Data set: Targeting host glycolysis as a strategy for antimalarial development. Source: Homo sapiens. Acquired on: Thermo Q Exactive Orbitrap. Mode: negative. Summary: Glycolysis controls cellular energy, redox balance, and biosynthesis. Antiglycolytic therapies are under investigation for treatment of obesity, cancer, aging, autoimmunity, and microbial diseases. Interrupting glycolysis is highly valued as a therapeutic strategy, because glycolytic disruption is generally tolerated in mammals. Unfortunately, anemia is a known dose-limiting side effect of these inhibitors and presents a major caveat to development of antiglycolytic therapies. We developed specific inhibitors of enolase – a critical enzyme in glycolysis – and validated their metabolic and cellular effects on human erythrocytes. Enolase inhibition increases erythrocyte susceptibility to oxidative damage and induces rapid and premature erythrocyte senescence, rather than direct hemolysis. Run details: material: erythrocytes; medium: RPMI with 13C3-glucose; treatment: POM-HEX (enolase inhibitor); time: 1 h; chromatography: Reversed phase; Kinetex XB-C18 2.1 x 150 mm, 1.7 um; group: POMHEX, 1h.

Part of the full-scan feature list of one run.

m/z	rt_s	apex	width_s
224.965	88	1.5e4	4
335.975	88	1.2e4	10
94.979	89	1.3e6	8
254.958	89	2.2e4	18
354.061	89	2.0e4	21
188.971	89	1.7e4	6
349.046	89	1.4e4	23
254.948	89	1.4e4	9
194.937	90	1.2e4	29
94.979	92	2.3e6	4
178.910	92	2.2e5	8
96.958	92	1.6e5	10
346.055	92	1.5e5	15
79.956	92	7.6e4	6
80.964	92	3.8e4	5
93.971	92	3.3e4	5
163.886	92	2.7e4	8
179.910	92	2.6e4	9
109.990	92	2.5e4	4
95.979	92	2.2e4	7
198.944	92	2.1e4	8
95.951	92	2.0e4	5
210.900	92	2.0e4	8
119.975	92	1.9e4	5
78.987	92	1.8e4	5
255.945	92	1.4e4	13
121.990	92	1.4e4	4
176.916	92	1.3e4	4
136.006	92	1.3e4	6
214.905	92	1.3e4	31
118.991	92	1.2e4	4
135.970	92	1.1e4	9
216.853	92	1.4e5	9
117.995	92	6.9e4	5
125.961	92	2.2e4	5
60.987	92	1.2e4	8
217.853	93	3.2e4	9
196.894	93	2.2e4	16
135.893	95	1.1e5	27
307.047	95	2.2e4	7
130.091	95	1.8e4	5
214.859	95	1.5e4	9
116.931	95	1.2e4	17
60.016	95	1.6e6	9
130.081	95	1.7e4	6
180.065	96	2.2e5	6
136.050	96	6.6e4	5
196.061	97	1.0e4	6
60.016	98	1.5e6	3
213.907	98	3.5e4	33
233.867	98	1.4e4	31
100.998	98	1.3e4	19
96.968	99	1.1e6	4
75.007	99	6.4e5	14
118.925	99	3.6e4	29
161.011	99	1.8e4	9
373.209	99	1.5e4	9
308.072	99	1.3e4	13
116.924	99	1.1e4	11
85.003	99	6.9e5	9
212.910	99	2.9e4	35
332.953	99	1.0e4	5
136.050	100	7.3e4	3
134.895	100	2.0e4	18
219.007	100	1.0e4	42
60.016	101	1.4e6	3
68.012	101	1.4e6	7
60.016	103	1.4e6	6
202.029	103	1.3e4	15
237.974	103	1.2e4	5
137.045	103	1.1e4	14
83.023	103	1.2e6	4
75.007	103	7.0e5	6
178.050	103	2.3e4	15
136.050	105	8.5e4	5
96.968	106	7.9e5	14
85.003	106	7.5e5	6
98.023	106	6.5e5	15
176.983	106	1.0e4	16
269.248	106	1.0e4	23
60.016	107	1.3e6	2
83.023	107	1.1e6	4
118.931	107	1.2e4	30
168.077	107	1.1e4	44
89.023	108	5.0e5	5
60.016	109	1.5e6	3
85.003	109	7.9e5	5
75.007	109	7.3e5	4
98.023	109	6.6e5	5
74.023	109	2.4e5	6
136.050	109	9.2e4	7
68.012	110	1.4e6	8
83.023	110	1.2e6	5
112.984	110	5.3e5	5
138.055	111	1.9e5	12
235.978	111	4.8e4	32
83.023	112	9.9e5	4
182.045	114	1.2e4	15
68.012	114	1.4e6	10
83.023	114	1.2e6	11
85.003	114	8.0e5	8
60.018	115	2.3e4	12
98.023	117	6.8e5	8
112.984	117	6.3e5	6
74.023	117	2.3e5	8
184.985	117	3.2e4	21
75.007	118	7.4e5	9
136.050	118	9.2e4	8
68.013	120	1.2e6	7
112.984	120	5.6e5	19
98.023	122	6.2e5	3
75.007	122	7.2e5	7
89.023	122	4.9e5	18
85.003	125	7.7e5	3
96.968	125	4.6e5	24
136.050	125	8.9e4	6
74.023	126	2.2e5	9
308.072	128	1.0e4	48
68.012	129	1.5e6	13
85.003	129	8.2e5	5
134.895	130	1.4e4	11
60.016	131	1.1e6	3
83.023	133	1.2e6	4
85.003	134	7.5e5	5
98.023	136	6.7e5	14
68.013	138	1.4e6	3
136.050	138	9.5e4	17
85.003	139	8.3e5	8
98.023	139	7.2e5	19
112.984	139	4.9e5	10
74.023	139	2.3e5	13
114.018	139	1.4e5	74
91.028	139	1.0e5	53
152.045	139	6.5e4	55
134.895	139	1.2e4	8
83.023	139	1.2e6	13
75.007	139	7.9e5	17
89.023	142	4.8e5	27
68.012	148	1.5e6	12
83.023	148	1.3e6	5
85.003	148	8.7e5	10
75.007	148	8.1e5	6
164.070	148	4.0e5	27
96.968	148	3.8e5	10
109.039	148	3.1e5	83
136.050	148	1.0e5	6
147.044	150	2.1e4	26
61.019	150	1.9e4	26
112.984	154	5.0e5	10
74.023	154	2.4e5	13
136.050	154	8.9e4	4
134.895	154	1.1e4	3
68.012	158	1.4e6	6
83.023	158	1.2e6	6
75.007	158	7.8e5	14
74.023	158	2.4e5	7
136.050	158	9.5e4	12
85.003	158	8.3e5	14
98.023	158	7.3e5	11
112.984	158	5.1e5	10
83.023	165	1.1e6	2
60.018	165	2.1e4	4
68.012	166	1.4e6	6
83.023	166	1.2e6	3
74.023	166	2.2e5	4
68.013	168	1.2e6	5
83.023	168	1.0e6	2
83.023	170	1.2e6	6
85.003	170	8.4e5	11
75.007	170	8.0e5	6
68.012	171	1.5e6	8
60.016	171	1.5e6	41
112.984	171	4.9e5	7
74.023	171	2.5e5	6
68.013	176	1.3e6	6
83.023	178	1.2e6	4
112.984	178	4.9e5	6
74.023	178	2.2e5	6
60.016	180	1.3e6	3
83.023	180	1.2e6	3
